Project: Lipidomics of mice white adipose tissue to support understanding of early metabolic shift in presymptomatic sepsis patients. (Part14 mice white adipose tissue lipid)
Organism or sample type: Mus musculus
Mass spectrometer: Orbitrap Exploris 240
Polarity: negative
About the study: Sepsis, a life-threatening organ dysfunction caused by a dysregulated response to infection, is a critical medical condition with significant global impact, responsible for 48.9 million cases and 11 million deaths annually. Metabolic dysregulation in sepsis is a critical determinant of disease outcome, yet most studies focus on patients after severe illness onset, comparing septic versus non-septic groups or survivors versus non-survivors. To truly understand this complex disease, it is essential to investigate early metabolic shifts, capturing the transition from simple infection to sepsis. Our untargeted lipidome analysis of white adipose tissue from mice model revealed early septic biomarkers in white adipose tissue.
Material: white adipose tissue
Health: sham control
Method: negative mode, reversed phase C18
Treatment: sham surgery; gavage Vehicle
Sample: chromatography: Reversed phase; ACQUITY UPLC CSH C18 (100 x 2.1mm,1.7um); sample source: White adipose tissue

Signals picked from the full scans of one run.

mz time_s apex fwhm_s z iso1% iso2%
976.131 486 2.9e5 14 - - -
594.123 486 2.6e5 18 - - -
736.550 486 1.3e6 10 1 49 -
865.592 486 5.2e5 7 1 59 -
796.598 486 3.9e5 9 - - -
832.511 486 3.4e5 9 1 71 -
1039.129 486 3.3e5 13 - - -
1062.476 486 2.2e5 10 - - -
203.087 487 9.3e5 14 - - -
203.074 487 3.4e5 14 - - -
938.182 487 2.0e5 7 - - -
599.508 487 1.8e5 11 - - -
995.545 487 1.8e5 9 - - -
671.098 488 4.1e5 8 1 50 -
745.050 488 3.5e5 8 - - -
927.562 488 3.2e5 9 - - -
201.071 488 2.8e5 10 - - -
927.074 488 1.8e5 7 - - -
838.186 488 7.2e5 9 - - -
787.576 488 1.7e5 5 - - -
655.086 489 3.0e5 8 1 41 -
862.184 489 2.6e5 7 - - -
903.153 489 8.6e5 6 1 71 58
653.087 489 5.3e5 8 - - -
654.088 489 4.3e5 6 - - -
673.098 489 1.9e5 5 - - -
896.186 490 1.0e6 8 1 88 68
852.575 490 6.6e5 16 1 60 -
858.547 490 4.6e5 10 - - -
598.505 490 4.4e5 13 - - -
920.517 490 2.5e5 8 - - -
780.532 490 1.8e5 8 - - -
901.178 490 1.7e5 7 - - -
782.493 490 1.7e5 6 - - -
922.076 491 9.0e5 7 1 76 94
896.562 491 3.5e5 12 - - -
859.185 491 3.3e5 7 1 78 89
839.184 491 2.2e5 8 - - -
588.475 491 1.7e5 8 - - -
684.496 492 3.9e5 10 1 52 -
1145.095 492 1.8e5 8 - - -
859.549 492 2.2e5 8 - - -
629.384 493 3.2e5 8 1 47 -
879.194 493 6.8e5 9 1 83 72
902.114 493 2.4e5 7 1 57 -
1055.042 493 2.1e5 7 - - -
1146.095 493 1.9e5 7 1 113 72
958.534 493 1.7e5 12 - - -
628.252 494 1.1e6 8 1 36 79
638.281 494 6.3e5 8 1 29 60
557.423 494 3.3e5 7 1 39 -
596.101 494 2.4e5 8 - - -
1056.046 494 2.3e5 7 1 105 58
625.411 494 1.8e5 6 - - -
597.100 494 1.6e5 8 - - -
595.099 495 3.6e5 8 - - -
632.246 495 3.1e5 7 1 34 -
445.084 495 2.9e5 9 1 40 27
804.470 495 2.1e5 7 1 43 42
781.583 495 1.7e5 7 1 46 -
844.471 495 1.7e5 10 1 48 -
1006.428 495 1.6e5 9 - - -
757.191 495 2.4e5 7 1 74 65
795.168 495 1.9e5 6 1 52 -
944.457 496 3.2e5 9 1 69 -
814.500 497 1.0e6 9 1 47 16
876.470 497 6.6e5 9 1 54 -
636.278 497 4.0e5 8 1 30 -
1086.129 497 3.2e5 10 1 99 69
882.486 497 2.6e5 9 1 67 -
877.122 497 2.5e5 12 1 84 66
1085.127 497 2.9e5 10 - - -
891.436 497 2.0e5 7 1 76 -
786.527 497 1.7e5 10 1 51 -
636.482 497 1.7e5 5 1 39 -
937.181 498 1.0e6 8 1 89 81
568.495 498 4.5e5 8 1 43 -
803.104 501 2.1e5 12 1 76 -
754.298 502 4.3e5 8 1 50 97
758.294 502 1.6e5 7 1 43 -
762.565 503 6.6e5 26 1 49 13
897.150 503 3.6e5 10 1 41 19
764.327 503 2.0e5 9 1 45 67
776.521 504 1.8e5 9 - - -
817.157 505 5.5e5 12 1 76 -
840.574 505 4.1e5 11 - - -
727.108 505 3.0e5 11 1 69 55
820.155 505 1.7e5 12 - - -
838.596 505 1.9e5 12 1 63 -
219.845 507 1.0e6 64 - - -
221.842 507 6.6e5 66 - - -
812.543 507 4.4e5 10 1 47 14
819.156 507 3.8e5 11 - - -
217.866 507 3.5e5 67 - - -
841.578 507 2.6e5 9 1 32 -
257.819 507 2.6e5 39 - - -
803.196 507 2.4e5 18 - - -
808.510 507 2.3e5 11 1 52 -
255.822 507 2.2e5 61 - - -
704.283 507 9.6e5 9 1 42 104
304.914 507 7.1e5 71 - - -
716.309 507 4.0e5 7 - - -
854.591 507 3.5e5 13 1 68 -
242.943 507 3.5e5 40 - - -
492.109 507 2.8e5 63 1 26 92
504.135 507 2.5e5 65 1 29 -
685.397 507 1.7e5 9 - - -
714.311 508 6.5e5 8 - - -
723.370 508 5.0e5 8 - - -
708.277 508 3.5e5 8 1 33 -
725.368 508 3.4e5 7 1 44 22
637.516 508 2.3e5 7 1 40 -
957.120 508 2.2e5 9 - - -
705.416 509 3.7e5 7 1 44 13
203.087 509 2.9e5 7 - - -
692.486 509 2.8e5 8 1 37 -
701.441 509 2.8e5 7 1 48 -
692.516 509 1.9e5 5 1 43 -
718.341 509 1.6e5 8 1 47 -
953.122 509 8.4e5 9 1 88 85
611.482 509 6.7e5 7 1 43 9
816.575 509 5.9e5 13 1 51 14
712.481 509 5.0e5 7 1 51 -
668.467 509 4.5e5 8 1 45 12
440.889 509 2.1e5 34 - - -
1141.982 509 1.7e5 5 1 86 76
697.422 510 1.3e6 8 1 47 10
724.374 510 2.5e5 7 - - -
288.936 510 2.5e5 43 - - -
372.901 510 1.8e5 37 - - -
682.363 510 1.7e5 7 - - -
700.371 510 1.6e5 7 - - -
863.162 510 3.3e5 7 1 87 68
675.369 510 2.1e5 8 - - -
935.111 510 2.1e5 7 1 68 74
646.481 511 7.9e5 9 1 40 12
717.341 511 4.1e5 8 - - -
633.455 511 2.8e5 9 1 38 -
772.528 512 6.4e5 11 1 55 -
630.268 514 2.3e5 11 - - -
683.470 514 2.5e5 7 1 40 -
755.431 514 2.2e5 7 1 44 16
632.265 514 2.1e5 11 1 28 -
722.513 515 1.2e6 10 1 46 15
754.299 515 7.4e5 9 1 44 99
764.327 515 4.0e5 8 1 48 63
758.293 515 2.5e5 7 1 41 -
786.566 515 2.4e5 24 - - -
231.918 517 2.3e5 66 - - -
812.582 518 6.3e5 11 1 52 15
567.088 520 2.5e5 9 1 49 -
937.181 520 1.9e5 9 1 86 71
782.495 520 1.9e5 9 1 51 -
521.083 520 1.6e5 9 1 50 37
748.528 520 9.6e5 12 1 47 13
743.139 522 9.3e5 12 1 71 55
833.189 522 3.2e5 11 1 67 68
801.126 522 2.1e5 11 1 77 64
207.837 524 4.9e5 66 - - -
724.609 524 2.0e5 11 1 54 18
773.570 524 1.6e5 7 1 56 41
783.599 525 6.8e5 7 1 49 15
709.551 525 2.3e5 9 1 43 -
778.560 526 3.1e5 10 1 42 14
803.460 526 1.7e5 11 1 27 -
205.840 527 4.7e5 65 - - -
740.484 527 4.6e5 10 1 44 10
261.892 527 2.6e5 66 - - -
640.516 527 1.8e5 9 - - -
764.523 528 5.0e5 11 1 49 -
654.267 528 4.2e5 19 1 37 83
664.296 528 2.3e5 15 1 35 56
808.470 528 1.6e5 9 1 40 -
802.455 528 3.1e5 10 - - -
870.440 528 1.8e5 12 1 48 -
887.565 530 3.1e5 9 1 50 19
838.596 530 2.6e5 13 1 50 17
702.508 530 2.3e5 11 1 46 -
215.868 532 5.2e5 67 - - -
582.510 532 3.3e5 8 1 39 -
209.834 532 1.9e5 47 - - -
740.523 532 7.9e5 14 1 48 15
805.104 533 1.6e5 8 1 59 -
893.154 534 4.8e5 9 1 89 70
774.324 535 5.1e5 7 1 38 82
803.104 535 2.4e5 9 1 81 -
988.443 535 2.1e5 11 1 52 -
854.479 535 1.7e5 8 1 22 -
836.494 535 1.6e5 8 1 64 -
852.470 536 1.0e6 10 - - -
1014.088 536 3.5e5 8 1 76 56
1446.033 536 2.9e5 7 1 97 46
784.353 536 2.9e5 7 1 54 70
995.077 536 2.8e5 11 1 87 80
820.479 536 2.6e5 9 1 50 14
981.427 536 2.2e5 10 - - -
421.226 536 1.8e5 15 - - -
778.320 536 1.8e5 8 1 33 -
920.457 536 5.8e5 9 1 51 -
1013.088 536 3.3e5 9 - - -
867.435 536 2.3e5 10 - - -
1131.133 536 2.1e5 8 1 105 105
842.461 536 1.8e5 9 1 44 -
491.359 536 1.6e5 52 1 44 -
692.508 537 5.9e5 7 1 45 10
858.487 537 4.5e5 10 1 46 14
780.471 537 3.0e5 10 - - -
982.428 537 2.8e5 10 1 48 -
868.441 537 2.8e5 9 1 44 -
512.166 537 2.5e5 69 - - -
641.511 537 2.4e5 8 1 44 -
806.474 537 1.9e5 10 - - -
1050.416 537 1.8e5 9 1 60 -
998.076 537 1.6e5 10 1 55 -
853.473 538 5.0e5 10 - - -
614.492 538 2.9e5 7 1 42 38
658.283 538 2.3e5 7 1 46 36
884.487 538 1.8e5 9 - - -
807.485 538 1.8e5 9 - - -
502.138 538 4.4e5 63 - - -
624.520 538 4.3e5 9 1 44 11
656.284 538 1.9e5 5 1 35 -
775.597 539 6.6e5 10 1 46 15
1006.123 540 5.8e5 6 1 98 79
229.921 540 3.4e5 67 - - -
352.853 540 2.5e5 3 - - -
788.581 541 2.0e5 16 - - -
907.207 541 9.5e5 8 1 87 74
229.874 541 2.9e5 73 - - -
1025.160 542 8.3e5 11 1 97 100
943.184 542 2.4e5 9 1 81 96
889.197 542 2.3e5 8 1 78 66
203.087 542 1.8e5 18 - - -
651.426 542 1.7e5 9 - - -
667.141 542 1.6e5 10 1 53 41
744.292 542 1.6e5 8 1 49 43
654.267 543 7.0e5 11 1 35 93
461.116 543 2.2e5 12 1 41 29
970.203 543 2.0e5 9 1 94 76
664.296 543 3.9e5 12 1 39 67
659.470 543 1.8e5 9 1 52 -
1021.200 544 2.8e5 9 1 80 78
583.439 544 1.9e5 10 1 44 -
981.117 544 1.8e5 9 - - -
740.328 545 4.4e5 9 1 43 -
752.522 545 3.7e5 9 1 54 13
816.516 545 2.4e5 14 1 48 22
790.539 545 2.2e5 9 1 47 22
731.432 545 2.1e5 9 1 45 -
801.126 545 1.7e5 9 1 68 60
953.122 546 5.4e5 11 1 93 85
658.260 546 2.2e5 9 1 42 -
655.400 546 1.9e5 10 1 46 -
760.528 547 4.0e5 10 1 45 -
766.539 547 2.9e5 10 - - -
846.547 547 7.7e5 11 1 48 13
914.534 547 2.0e5 11 1 50 -
908.517 548 4.1e5 10 1 58 18
768.532 548 2.6e5 10 1 50 40
976.505 549 2.2e5 12 - - -
256.955 549 5.8e5 75 - - -
838.559 553 5.5e5 11 1 53 19
263.889 555 1.8e5 64 - - -
210.950 556 6.6e5 75 - - -
734.294 557 4.7e5 6 1 39 15
271.921 557 1.7e5 67 - - -
816.575 557 1.7e5 10 1 54 -
740.327 557 8.9e5 7 1 47 72
659.470 557 5.1e5 7 1 39 12
727.457 557 3.8e5 5 1 50 13
731.432 560 1.0e6 8 1 46 -
239.903 560 1.8e5 136 - - -
1065.495 561 1.6e5 19 - - -
221.025 561 7.6e5 79 - - -
239.949 561 7.1e5 47 - - -
225.897 561 7.0e5 3 - - -
205.988 561 5.6e5 3 - - -
1009.554 561 4.1e5 18 1 68 -
750.356 561 3.8e5 7 1 46 37
1050.151 561 3.6e5 10 1 67 75
352.853 561 3.2e5 2 - - -
227.894 561 2.7e5 6 - - -
231.931 561 2.7e5 5 - - -
241.946 561 2.2e5 3 - - -
760.385 561 2.0e5 5 1 40 -
247.983 561 1.8e5 3 - - -
522.195 561 1.7e5 16 1 30 -
991.510 561 1.6e5 5 - - -
995.503 562 5.8e5 14 - - -
724.528 562 3.7e5 10 - - -
297.047 562 3.4e5 17 - - -
1458.089 562 1.9e5 9 - - -
951.512 562 1.7e5 17 - - -
804.655 563 5.9e5 10 1 43 -
795.551 563 5.8e5 16 - - -
878.215 563 3.1e5 10 1 76 42
607.328 563 1.9e5 9 - - -
346.018 563 1.7e5 132 - - -
202.079 564 1.0e6 18 1 16 -
493.242 564 4.5e5 132 1 31 -
888.536 564 4.3e5 16 1 67 -
918.555 564 3.4e5 17 - - -
877.214 564 3.0e5 11 - - -
822.569 564 2.8e5 17 1 35 -
681.415 564 1.7e5 10 - - -
371.066 564 1.6e5 21 - - -
1459.092 564 1.6e5 9 1 50 -
794.547 565 1.2e6 16 - - -
1085.128 566 1.3e6 10 1 109 104
203.087 566 3.6e5 16 - - -
740.523 566 3.2e5 12 1 47 -
797.549 566 2.3e5 14 - - -
201.148 566 1.6e5 12 - - -
996.507 566 2.7e5 16 - - -
744.554 566 2.5e5 9 1 42 -
952.510 566 1.6e5 16 - - -
875.571 566 1.6e5 12 - - -
1101.253 567 1.6e5 8 1 89 77
935.536 568 1.1e6 16 1 35 8
995.078 568 1.7e5 9 - - -
874.569 568 5.8e5 17 - - -
796.547 568 5.0e5 16 - - -
821.565 568 4.8e5 18 - - -
919.558 568 2.2e5 16 - - -
823.153 568 1.6e5 11 - - -
856.537 569 5.9e5 16 1 49 -
955.120 569 1.8e5 9 1 57 29
980.136 570 1.3e6 9 1 83 92
961.212 570 1.2e6 9 1 83 69
889.197 570 4.4e5 10 - - -
890.198 570 4.0e5 10 1 88 53
863.163 570 3.6e5 10 1 75 66
941.553 570 3.0e5 18 1 39 -
950.507 570 2.5e5 16 - - -
1004.218 570 2.5e5 7 1 78 64
965.211 570 2.3e5 10 1 46 -
975.104 570 1.6e5 9 - - -
1002.520 571 7.1e5 19 1 52 21
875.144 571 4.2e5 10 1 83 -
862.533 571 3.5e5 20 1 46 -
1063.490 571 3.0e5 19 - - -
953.122 571 2.0e5 12 1 87 -
878.144 571 1.6e5 9 1 69 -
1070.508 572 2.5e5 8 1 48 -
924.507 572 2.4e5 20 - - -
750.543 572 2.1e5 9 1 53 -
1018.494 572 1.8e5 19 1 88 -
700.441 572 1.6e5 9 - - -
940.550 572 6.3e5 19 - - -
964.211 572 4.6e5 8 - - -
970.108 572 4.3e5 7 - - -
1064.491 572 3.9e5 18 - - -
736.528 572 2.9e5 10 1 45 -
972.105 573 4.5e5 9 1 77 62
943.183 573 2.5e5 9 1 96 106
554.515 574 6.2e5 9 1 34 -
921.150 574 5.5e5 10 1 86 73
801.127 574 3.9e5 11 - - -
1132.479 574 1.9e5 11 - - -
760.528 574 1.6e5 9 1 61 -
981.225 574 3.9e5 10 1 79 83
689.408 574 3.7e5 8 1 39 33
1021.199 574 3.5e5 9 1 87 71
802.127 574 3.4e5 9 - - -
1006.123 574 3.3e5 8 1 78 85
699.438 574 3.2e5 9 - - -
971.109 574 3.2e5 9 - - -
595.100 574 3.0e5 10 1 47 -
618.514 574 1.7e5 7 - - -
668.508 575 9.0e5 9 1 43 9
590.492 575 8.3e5 8 1 39 34
207.976 575 2.6e5 61 - - -
679.380 576 1.8e5 7 1 51 66
617.511 576 3.9e5 7 - - -
599.500 578 7.3e5 8 - - -
681.426 578 4.7e5 10 1 41 13
652.473 578 2.3e5 9 1 41 -
572.481 579 1.1e6 9 1 38 32
766.539 579 9.1e5 10 1 55 12
671.398 579 7.1e5 9 1 40 37
724.528 579 5.9e5 11 1 51 -
661.369 579 4.3e5 8 1 39 62
256.955 580 5.5e5 55 - - -
210.950 581 6.9e5 53 - - -
920.497 581 2.0e5 11 - - -
922.578 582 6.4e5 11 1 52 19
858.526 582 3.3e5 10 1 52 -
743.139 582 2.5e5 13 1 75 -
844.562 582 2.2e5 11 1 52 41
1087.128 582 7.6e5 10 - - -
239.949 582 3.7e5 55 - - -
1013.088 582 3.4e5 9 1 89 82
984.549 582 3.4e5 11 1 60 -
225.897 582 3.1e5 57 - - -
1052.536 582 1.9e5 11 - - -
990.565 582 1.6e5 11 1 61 -
1089.126 583 3.1e5 10 1 47 -
726.624 583 1.7e5 9 1 48 -
1085.128 583 7.0e5 10 - - -
960.549 583 4.0e5 15 1 56 17
